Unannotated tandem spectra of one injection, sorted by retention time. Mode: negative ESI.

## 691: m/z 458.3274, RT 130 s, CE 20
1. 149.1171 9.6
2. 248.1526 6.9
3. 264.1695 10.4
4. 268.1928 5.4
5. 283.2264 6.0
6. 297.2080 9.6
7. 298.2107 9.8
8. 298.2314 49.0
9. 354.2774 9.3
10. 368.2730 20.6
11. 458.3223 100.0

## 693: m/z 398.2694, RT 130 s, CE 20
1. 116.9647 15.8
2. 134.0316 20.3
3. 134.0461 32.3
4. 145.0872 21.1
5. 145.1625 56.4
6. 160.0088 21.1
7. 232.8519 15.0
8. 254.1809 38.4
9. 268.2138 25.6
10. 298.1960 19.6
11. 298.2166 44.4
12. 298.2444 39.1
13. 298.2918 15.8
14. 299.2289 100.0
15. 315.0504 20.3
16. 338.2530 16.5
17. 354.2764 36.8

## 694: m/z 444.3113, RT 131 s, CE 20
1. 120.0766 15.4
2. 134.0948 3.3
3. 147.0435 2.9
4. 161.0937 8.3
5. 193.1608 9.3
6. 202.1352 3.9
7. 205.1824 3.6
8. 298.2157 44.5
9. 298.2414 5.3
10. 299.2311 4.8
11. 300.2233 3.3
12. 323.2268 3.4
13. 336.2613 5.8
14. 338.2618 2.7
15. 339.2492 4.1
16. 354.2808 5.5
17. 368.2964 3.6
18. 444.3130 100.0

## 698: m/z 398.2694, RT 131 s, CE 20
1. 162.0985 5.6
2. 254.1809 6.8
3. 283.2234 4.5
4. 298.2169 44.8
5. 337.3522 4.3
6. 338.2483 23.9
7. 398.2691 100.0

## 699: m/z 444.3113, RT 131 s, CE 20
1. 147.0474 14.0
2. 148.1112 48.6
3. 161.0911 18.4
4. 177.1321 11.2
5. 193.1492 14.0
6. 218.1600 16.8
7. 247.2039 16.2
8. 298.2114 60.9
9. 300.2328 27.9
10. 321.2519 26.8
11. 334.2665 13.4
12. 336.2761 11.2
13. 337.2847 11.7
14. 338.2429 73.7
15. 338.2713 16.8
16. 351.2943 15.1
17. 352.2518 20.1
18. 354.2744 100.0

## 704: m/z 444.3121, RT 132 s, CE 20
1. 101.9220 7.5
2. 141.8809 3.1
3. 148.1090 4.5
4. 149.1151 3.8
5. 175.1061 4.0
6. 177.1287 15.7
7. 193.1530 3.5
8. 218.9585 6.3
9. 263.9435 4.7
10. 265.1710 4.4
11. 273.2155 3.5
12. 280.2204 4.4
13. 298.2131 35.3
14. 327.2684 3.5
15. 338.2451 5.9
16. 384.2981 5.1
17. 444.3065 100.0

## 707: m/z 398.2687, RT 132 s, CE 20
1. 176.8414 100.0
2. 280.1919 19.0
3. 298.2187 38.1
4. 398.2636 75.4

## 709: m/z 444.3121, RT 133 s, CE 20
1. 150.0754 4.9
2. 206.9935 4.7
3. 219.1729 5.1
4. 228.9705 8.6
5. 234.1908 8.4
6. 279.2000 5.5
7. 282.2335 5.5
8. 283.2254 7.3
9. 286.2055 11.3
10. 298.2159 44.9
11. 309.2545 5.3
12. 323.2234 6.7
13. 336.2321 4.7
14. 350.2642 6.2
15. 354.3042 8.9
16. 355.2843 7.3
17. 398.2727 5.8
18. 444.3119 100.0

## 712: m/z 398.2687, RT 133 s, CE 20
1. 129.0018 30.0
2. 134.0437 13.3
3. 176.0323 12.7
4. 236.9861 32.7
5. 268.2065 16.0
6. 269.2239 17.3
7. 282.2123 50.7
8. 298.2092 17.3
9. 299.2113 18.7
10. 299.2287 53.4
11. 398.2719 100.0

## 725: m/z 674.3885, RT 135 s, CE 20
1. 289.1366 100.0
2. 427.2549 17.8
3. 593.3889 14.0
4. 616.1675 23.3

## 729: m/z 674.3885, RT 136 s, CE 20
1. 115.0788 100.0
2. 183.1453 27.3
3. 373.2411 45.5
4. 520.2651 36.4
5. 523.2278 27.3
6. 568.2913 50.0

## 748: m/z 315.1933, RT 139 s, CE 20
1. 119.0410 33.7
2. 119.0480 32.6
3. 123.0433 30.3
4. 134.0367 24.7
5. 165.8333 34.8
6. 169.1455 31.4
7. 177.1193 20.2
8. 197.0948 45.5
9. 199.1517 28.6
10. 213.1545 19.7
11. 215.1734 100.0
12. 215.1881 31.4
13. 259.2054 23.0
14. 271.2069 81.4
15. 299.1323 25.8
16. 299.2015 35.4
17. 300.2058 33.7
18. 301.2188 48.3

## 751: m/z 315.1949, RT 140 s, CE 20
1. 105.0254 8.9
2. 119.0477 100.0
3. 144.0676 12.8
4. 145.0257 22.6
5. 177.0394 8.0
6. 177.8221 14.4
7. 195.1383 14.1
8. 215.1774 45.3
9. 215.1933 11.0
10. 220.1861 8.0
11. 243.1783 8.3
12. 269.1740 16.2
13. 281.1873 13.5
14. 283.2087 11.6
15. 299.1816 13.5
16. 299.2069 10.7
17. 301.2080 15.6
18. 313.2482 10.1

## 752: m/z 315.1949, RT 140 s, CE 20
1. 108.0182 19.6
2. 117.0283 25.0
3. 119.0519 17.9
4. 128.9105 17.9
5. 145.0224 21.4
6. 178.1232 24.1
7. 193.1685 58.9
8. 197.0852 58.1
9. 215.1812 100.0
10. 219.1753 23.2
11. 226.0950 70.6
12. 227.1068 37.5
13. 243.1813 92.9
14. 269.1985 21.4
15. 287.2050 28.6
16. 289.2221 20.5
17. 299.2039 60.7
18. 301.2203 91.1

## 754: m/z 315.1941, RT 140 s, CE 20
1. 111.0412 25.4
2. 117.0312 11.8
3. 119.0498 100.0
4. 132.0567 3.9
5. 145.0267 38.4
6. 177.1185 10.2
7. 191.0298 5.2
8. 199.1492 12.5
9. 215.1421 5.0
10. 215.1744 18.9
11. 216.1819 5.2
12. 243.1851 12.1
13. 253.1892 3.9
14. 265.1455 4.6
15. 269.1917 3.7
16. 271.2050 7.7
17. 299.1886 10.8
18. 301.2126 25.0

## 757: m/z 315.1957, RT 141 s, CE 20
1. 111.0459 6.7
2. 111.0573 16.1
3. 119.0478 100.0
4. 120.0602 7.3
5. 132.0576 15.0
6. 145.0290 21.2
7. 182.1571 11.6
8. 195.1384 8.8
9. 197.1283 21.2
10. 198.0965 12.2
11. 215.1698 11.8
12. 216.1847 13.1
13. 219.1802 19.7
14. 254.1668 9.0
15. 269.2133 6.9
16. 271.1585 34.8
17. 271.1933 12.9
18. 281.1824 6.9

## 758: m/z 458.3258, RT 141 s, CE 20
1. 134.1007 5.6
2. 160.0907 12.0
3. 165.8413 3.9
4. 173.0843 12.6
5. 174.1197 4.9
6. 195.9015 7.4
7. 211.0633 4.1
8. 268.2016 5.6
9. 280.1940 5.2
10. 282.1809 5.2
11. 283.2007 6.8
12. 283.2387 8.0
13. 298.2109 22.0
14. 299.2263 6.6
15. 300.2258 4.5
16. 350.2917 4.9
17. 368.2941 22.3
18. 458.3286 100.0

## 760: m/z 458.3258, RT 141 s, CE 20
1. 161.0784 9.2
2. 162.1300 8.3
3. 166.8333 11.5
4. 177.1240 10.2
5. 208.0754 9.2
6. 219.8458 12.5
7. 264.1754 15.2
8. 264.9370 9.2
9. 281.1999 12.9
10. 283.2202 25.9
11. 286.2233 9.2
12. 297.2046 8.3
13. 298.2080 100.0
14. 299.2263 99.3
15. 352.2643 26.8
16. 368.2936 54.5
17. 368.3297 8.8

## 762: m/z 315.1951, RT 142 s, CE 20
1. 119.0519 100.0
2. 145.0630 15.6
3. 169.0577 8.1
4. 185.0972 12.3
5. 213.1582 7.8
6. 215.1774 86.4
7. 219.1757 32.0
8. 220.1781 15.2
9. 243.1326 9.3
10. 243.1675 11.4
11. 251.1825 9.3
12. 259.1949 10.5
13. 269.1965 10.5
14. 273.2171 9.0
15. 283.1982 87.6
16. 287.2051 11.7
17. 300.2335 10.2
18. 301.2142 9.9

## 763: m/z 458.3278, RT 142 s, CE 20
1. 162.1318 14.5
2. 164.8377 12.7
3. 164.9108 11.5
4. 178.1309 12.9
5. 187.1360 6.4
6. 205.1664 6.4
7. 253.1847 11.9
8. 267.1614 5.9
9. 279.2128 5.9
10. 297.2019 7.6
11. 298.2203 51.6
12. 299.2152 8.0
13. 310.2140 6.6
14. 322.2534 5.9
15. 352.2599 12.9
16. 354.2818 5.7
17. 368.3091 15.2
18. 458.3217 100.0

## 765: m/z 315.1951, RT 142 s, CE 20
1. 111.0438 11.4
2. 132.0485 24.4
3. 163.0697 13.0
4. 174.0640 9.3
5. 178.8390 12.4
6. 215.1686 55.5
7. 215.1867 36.2
8. 216.1766 10.9
9. 227.1059 18.7
10. 255.1745 11.4
11. 259.2114 12.4
12. 269.1948 21.8
13. 271.2101 47.1
14. 299.1995 49.7
15. 300.1971 25.9
16. 300.2613 100.0
17. 300.3067 9.3
18. 301.2106 18.1

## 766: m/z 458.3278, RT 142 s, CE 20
1. 120.0458 9.5
2. 162.8402 3.5
3. 177.1317 7.3
4. 205.1620 10.6
5. 254.1958 3.4
6. 272.0195 10.0
7. 297.2265 4.7
8. 298.2126 27.2
9. 299.2036 11.1
10. 299.2263 4.8
11. 322.2508 6.8
12. 326.2516 7.5
13. 366.2950 5.1
14. 368.2958 12.4
15. 369.2980 4.2
16. 406.8455 6.5
17. 442.7297 4.5
18. 458.3239 100.0

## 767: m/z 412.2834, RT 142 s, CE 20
1. 179.9052 8.1
2. 193.1585 4.9
3. 253.1844 5.4
4. 268.1982 4.7
5. 282.2295 13.9
6. 298.0884 4.0
7. 298.2147 100.0
8. 298.2323 27.7
9. 299.2262 57.3
10. 300.2250 4.5
11. 341.2888 6.3
12. 369.3065 4.0

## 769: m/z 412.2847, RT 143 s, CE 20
1. 132.0531 3.9
2. 218.9894 4.9
3. 254.1829 8.0
4. 268.2014 4.3
5. 292.2101 3.9
6. 297.2080 5.5
7. 298.2155 100.0
8. 298.2387 12.4
9. 299.2067 4.5
10. 299.2300 23.6
11. 300.2204 4.5

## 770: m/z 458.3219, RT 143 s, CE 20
1. 122.0997 25.7
2. 192.1042 52.2
3. 219.1773 26.5
4. 256.1960 24.8
5. 280.2231 46.0
6. 282.2240 29.2
7. 297.2128 29.2
8. 298.2052 83.2
9. 298.2235 56.6
10. 299.2221 29.2
11. 368.2777 32.7
12. 368.2993 100.0
13. 369.3007 66.4
14. 370.3022 32.7
15. 371.1100 51.3
16. 377.1036 33.6
17. 412.2961 27.8
18. 414.3532 26.5

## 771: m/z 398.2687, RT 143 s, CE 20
1. 170.8880 37.0
2. 241.9463 20.2
3. 269.0705 16.0
4. 298.2223 15.1
5. 320.2365 15.1
6. 398.2725 100.0

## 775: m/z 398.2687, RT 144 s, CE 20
1. 298.2063 100.0

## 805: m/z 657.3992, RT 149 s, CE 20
1. 145.8299 50.0
2. 149.0231 50.0
3. 155.9405 100.0
4. 186.1091 57.1
5. 215.1751 73.8
6. 317.2119 71.4
7. 590.1697 61.9

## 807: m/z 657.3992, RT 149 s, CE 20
1. 121.0282 25.7
2. 299.2065 100.0
3. 435.2938 42.8

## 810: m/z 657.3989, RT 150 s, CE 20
1. 183.1805 47.7
2. 184.9117 47.7
3. 293.1705 100.0
4. 322.1105 54.5
5. 390.3370 61.4

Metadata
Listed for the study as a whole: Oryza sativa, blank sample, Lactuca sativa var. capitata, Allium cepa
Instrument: Waters Xevo G2 Q-Tof
Sample: organism: Zingiber officinale; tissue: rhizome
Project: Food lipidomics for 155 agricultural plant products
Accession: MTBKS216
